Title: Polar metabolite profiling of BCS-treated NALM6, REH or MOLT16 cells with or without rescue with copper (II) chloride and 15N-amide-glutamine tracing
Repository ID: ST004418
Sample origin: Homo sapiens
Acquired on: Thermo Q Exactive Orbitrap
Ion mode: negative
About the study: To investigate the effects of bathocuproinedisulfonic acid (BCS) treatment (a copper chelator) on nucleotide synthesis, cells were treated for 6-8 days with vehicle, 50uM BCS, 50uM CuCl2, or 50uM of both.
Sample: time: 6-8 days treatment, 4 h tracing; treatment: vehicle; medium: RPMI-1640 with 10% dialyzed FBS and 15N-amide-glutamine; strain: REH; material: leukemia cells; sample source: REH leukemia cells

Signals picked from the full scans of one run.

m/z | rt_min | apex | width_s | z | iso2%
88.988 | 3.69 | 2.6e5 | 7 | - | -
322.989 | 3.69 | 1.9e5 | 6 | - | -
618.956 | 3.71 | 1.0e6 | 3 | - | -
394.763 | 3.71 | 5.2e5 | 5 | - | -
183.079 | 3.72 | 4.9e5 | 28 | - | -
230.963 | 3.72 | 3.6e5 | 6 | - | -
281.078 | 3.72 | 2.1e5 | 7 | - | -
257.952 | 3.72 | 2.0e5 | 4 | - | -
141.021 | 3.74 | 1.0e6 | 42 | - | -
257.876 | 3.74 | 7.4e5 | 5 | - | -
229.955 | 3.74 | 6.9e5 | 12 | - | -
182.996 | 3.74 | 6.3e5 | 10 | - | -
95.014 | 3.74 | 5.3e5 | 20 | - | -
231.955 | 3.74 | 4.8e5 | 19 | - | -
282.008 | 3.74 | 4.4e5 | 6 | - | -
230.996 | 3.74 | 3.6e5 | 8 | - | -
83.991 | 3.74 | 3.3e5 | 17 | - | -
308.961 | 3.74 | 3.1e5 | 12 | - | -
364.992 | 3.74 | 2.6e5 | 6 | - | -
307.129 | 3.74 | 2.4e5 | 7 | - | -
183.001 | 3.77 | 1.5e6 | 22 | - | -
293.954 | 3.77 | 2.9e5 | 6 | - | -
396.176 | 3.78 | 1.9e5 | 7 | - | -
111.996 | 3.79 | 1.3e6 | 20 | - | -
165.998 | 3.79 | 8.1e5 | 9 | - | -
261.990 | 3.79 | 3.5e5 | 4 | - | -
424.001 | 3.81 | 2.2e5 | 4 | - | -
108.005 | 3.81 | 7.0e5 | 7 | - | -
383.951 | 3.81 | 6.4e5 | 5 | - | -
335.948 | 3.81 | 3.3e5 | 7 | - | -
213.983 | 3.84 | 1.9e6 | 4 | - | -
106.997 | 3.84 | 1.5e6 | 12 | - | -
306.967 | 3.84 | 1.3e6 | 5 | - | -
259.971 | 3.84 | 9.8e5 | 8 | - | -
258.029 | 3.84 | 7.0e5 | 4 | - | -
139.965 | 3.84 | 6.7e5 | 28 | - | -
384.944 | 3.84 | 5.1e5 | 20 | - | -
291.950 | 3.84 | 4.6e5 | 12 | - | -
625.951 | 3.84 | 4.4e5 | 9 | - | -
290.958 | 3.84 | 4.3e5 | 23 | - | -
275.013 | 3.84 | 3.3e5 | 10 | - | -
259.967 | 3.84 | 2.9e5 | 4 | - | -
351.012 | 3.86 | 8.1e5 | 10 | - | -
94.996 | 3.89 | 1.7e6 | 10 | - | -
618.955 | 3.89 | 9.0e5 | 10 | - | -
258.008 | 3.89 | 7.5e5 | 7 | - | -
147.016 | 3.89 | 6.3e5 | 7 | - | -
258.020 | 3.89 | 5.7e5 | 7 | - | -
257.940 | 3.89 | 5.7e5 | 9 | - | -
257.948 | 3.89 | 5.3e5 | 4 | - | -
321.985 | 3.91 | 2.7e6 | 4 | - | -
340.954 | 3.91 | 1.9e6 | 4 | - | -
307.004 | 3.91 | 1.7e6 | 9 | - | -
293.968 | 3.91 | 1.7e6 | 10 | - | -
153.990 | 3.91 | 1.4e6 | 9 | - | -
212.966 | 3.91 | 1.1e6 | 33 | - | -
192.032 | 3.91 | 1.1e6 | 14 | - | -
185.962 | 3.91 | 1.1e6 | 33 | - | -
394.916 | 3.91 | 1.0e6 | 9 | - | -
258.012 | 3.91 | 7.9e5 | 10 | - | -
231.955 | 3.91 | 7.2e5 | 3 | - | -
307.126 | 3.91 | 6.9e5 | 9 | - | -
395.169 | 3.93 | 1.9e6 | 10 | - | -
258.089 | 3.93 | 2.4e6 | 16 | - | -
175.983 | 3.93 | 1.0e6 | 7 | - | -
109.985 | 3.93 | 7.8e5 | 6 | - | -
302.967 | 3.93 | 7.0e5 | 17 | - | -
123.992 | 3.93 | 6.3e5 | 7 | - | -
394.924 | 3.95 | 1.1e6 | 16 | - | -
262.983 | 3.95 | 7.9e5 | 4 | - | -
261.959 | 3.96 | 1.2e6 | 55 | - | -
156.967 | 3.96 | 8.6e5 | 35 | - | -
259.964 | 3.96 | 7.5e5 | 12 | - | -
114.970 | 3.98 | 1.8e6 | 42 | - | -
310.978 | 3.98 | 1.2e6 | 12 | - | -
283.988 | 3.98 | 1.0e6 | 9 | - | -
202.015 | 3.98 | 8.3e5 | 7 | - | -
394.757 | 4.00 | 2.6e6 | 13 | - | -
112.988 | 4.01 | 2.7e6 | 10 | - | -
277.990 | 4.01 | 2.4e6 | 6 | - | -
245.972 | 4.01 | 2.0e6 | 4 | - | -
395.008 | 4.01 | 2.0e6 | 12 | - | -
87.884 | 4.01 | 1.6e6 | 14 | - | -
106.042 | 4.01 | 1.6e6 | 10 | - | -
229.999 | 4.01 | 1.4e6 | 12 | - | -
641.945 | 4.01 | 1.4e6 | 6 | - | -
257.936 | 4.01 | 1.3e6 | 4 | - | -
492.933 | 4.01 | 1.3e6 | 6 | - | -
255.063 | 4.01 | 1.2e6 | 6 | - | -
200.984 | 4.01 | 1.1e6 | 7 | - | -
275.013 | 4.01 | 9.6e5 | 5 | - | -
83.025 | 4.01 | 9.3e5 | 13 | - | -
257.944 | 4.01 | 9.2e5 | 14 | - | -
227.001 | 4.01 | 9.2e5 | 6 | - | -
194.012 | 4.01 | 8.2e5 | 6 | - | -
230.996 | 4.01 | 7.0e5 | 4 | - | -
395.046 | 4.01 | 6.3e5 | 6 | - | -
155.964 | 4.01 | 5.6e5 | 7 | - | -
293.176 | 4.01 | 5.5e5 | 6 | - | -
230.947 | 4.03 | 1.7e6 | 32 | - | -
129.032 | 4.03 | 1.5e6 | 35 | - | -
380.986 | 4.03 | 1.5e6 | 17 | - | -
197.007 | 4.03 | 1.3e6 | 7 | - | -
257.956 | 4.03 | 1.3e6 | 14 | - | -
199.992 | 4.03 | 9.2e5 | 13 | - | -
303.007 | 4.03 | 6.8e5 | 6 | - | -
336.020 | 4.03 | 5.6e5 | 6 | - | -
257.952 | 4.06 | 1.9e6 | 6 | - | -
153.989 | 4.06 | 1.4e6 | 7 | - | -
307.129 | 4.06 | 6.8e5 | 7 | - | -
138.993 | 4.08 | 2.0e6 | 13 | - | -
175.983 | 4.08 | 1.7e6 | 10 | - | -
259.967 | 4.08 | 7.3e5 | 12 | - | -
136.006 | 4.10 | 2.5e6 | 51 | - | -
229.976 | 4.10 | 1.3e6 | 4 | - | -
198.987 | 4.10 | 1.1e6 | 13 | - | -
147.016 | 4.10 | 8.4e5 | 9 | - | -
364.992 | 4.12 | 1.6e6 | 9 | - | -
262.984 | 4.13 | 1.6e6 | 10 | - | -
189.980 | 4.13 | 1.5e6 | 14 | - | -
80.965 | 4.13 | 1.5e6 | 9 | - | -
170.993 | 4.13 | 9.7e5 | 7 | - | -
306.844 | 4.13 | 9.0e5 | 16 | - | -
618.955 | 4.17 | 1.5e6 | 4 | - | -
395.177 | 4.18 | 2.3e6 | 6 | - | -
153.008 | 4.18 | 1.3e6 | 54 | - | -
258.031 | 4.18 | 1.2e6 | 6 | - | -
138.993 | 4.20 | 2.2e6 | 7 | - | -
168.047 | 4.20 | 1.8e6 | 9 | - | -
275.013 | 4.20 | 7.8e5 | 10 | - | -
395.169 | 4.22 | 1.7e6 | 11 | - | -
244.008 | 4.22 | 3.8e5 | 7 | - | -
194.012 | 4.22 | 1.5e6 | 6 | - | -
258.025 | 4.22 | 1.5e6 | 22 | - | -
229.999 | 4.22 | 1.5e6 | 4 | - | -
138.944 | 4.22 | 1.1e6 | 22 | - | -
258.874 | 4.22 | 1.0e6 | 4 | - | -
78.906 | 4.25 | 1.1e6 | 10 | - | -
302.967 | 4.25 | 1.0e6 | 6 | - | -
76.748 | 4.25 | 8.5e5 | 7 | - | -
379.007 | 4.27 | 5.9e5 | 6 | - | -
277.990 | 4.27 | 2.4e6 | 3 | - | -
87.997 | 4.27 | 2.1e6 | 7 | - | -
229.017 | 4.27 | 1.6e6 | 10 | - | -
257.944 | 4.27 | 1.3e6 | 9 | - | -
302.015 | 4.29 | 5.6e5 | 14 | - | -
153.990 | 4.30 | 2.7e6 | 6 | - | -
260.969 | 4.30 | 1.8e6 | 7 | - | -
178.989 | 4.30 | 1.5e6 | 7 | - | -
136.006 | 4.30 | 1.5e6 | 9 | - | -
416.948 | 4.30 | 1.5e6 | 3 | - | -
108.005 | 4.30 | 1.3e6 | 9 | - | -
139.031 | 4.30 | 1.2e6 | 17 | - | -
823.913 | 4.30 | 1.2e6 | 9 | - | -
263.972 | 4.30 | 1.1e6 | 12 | - | -
310.978 | 4.30 | 9.3e5 | 12 | - | -
422.998 | 4.30 | 9.3e5 | 4 | - | -
307.004 | 4.32 | 2.5e6 | 25 | - | -
155.978 | 4.32 | 2.4e6 | 16 | - | -
261.991 | 4.32 | 2.0e6 | 19 | - | -
215.988 | 4.32 | 1.8e6 | 20 | - | -
259.964 | 4.32 | 1.5e6 | 9 | - | -
275.013 | 4.32 | 1.0e6 | 3 | - | -
258.087 | 4.34 | 1.1e6 | 6 | - | -
258.012 | 4.34 | 2.2e6 | 4 | - | -
258.028 | 4.34 | 1.9e6 | 13 | - | -
139.025 | 4.34 | 1.6e6 | 6 | - | -
82.996 | 4.37 | 2.5e6 | 36 | - | -
230.996 | 4.37 | 9.7e5 | 12 | - | -
625.951 | 4.39 | 2.4e6 | 4 | - | -
259.971 | 4.39 | 2.6e6 | 12 | - | -
154.998 | 4.39 | 2.5e6 | 10 | - | -
258.020 | 4.39 | 1.8e6 | 7 | - | -
141.987 | 4.39 | 1.8e6 | 7 | - | -
153.989 | 4.39 | 1.7e6 | 7 | - | -
394.924 | 4.39 | 1.5e6 | 9 | - | -
307.128 | 4.39 | 1.3e6 | 14 | - | -
257.952 | 4.42 | 1.1e6 | 8 | - | -
259.096 | 4.42 | 1.1e6 | 14 | - | -
262.984 | 4.44 | 2.3e6 | 8 | - | -
189.980 | 4.44 | 2.2e6 | 13 | - | -
257.940 | 4.44 | 2.0e6 | 16 | - | -
140.992 | 4.44 | 1.6e6 | 6 | - | -
197.007 | 4.44 | 1.3e6 | 10 | - | -
367.006 | 4.44 | 1.2e6 | 7 | - | -
244.008 | 4.44 | 7.4e5 | 4 | - | -
275.014 | 4.47 | 8.8e5 | 7 | - | -
258.025 | 4.47 | 8.6e5 | 6 | - | -
229.999 | 4.49 | 2.2e6 | 13 | - | -
380.986 | 4.49 | 1.3e6 | 7 | - | -
416.948 | 4.49 | 9.5e5 | 13 | - | -
394.924 | 4.51 | 1.5e6 | 14 | - | -
258.970 | 4.51 | 1.5e6 | 6 | - | -
138.993 | 4.51 | 2.7e6 | 6 | - | -
170.993 | 4.51 | 1.2e6 | 6 | - | -
257.948 | 4.51 | 1.0e6 | 4 | - | -
294.960 | 4.51 | 8.5e5 | 7 | - | -
259.872 | 4.54 | 9.7e5 | 6 | - | -
429.936 | 4.56 | 1.3e6 | 7 | - | -
395.016 | 4.56 | 1.2e6 | 6 | - | -
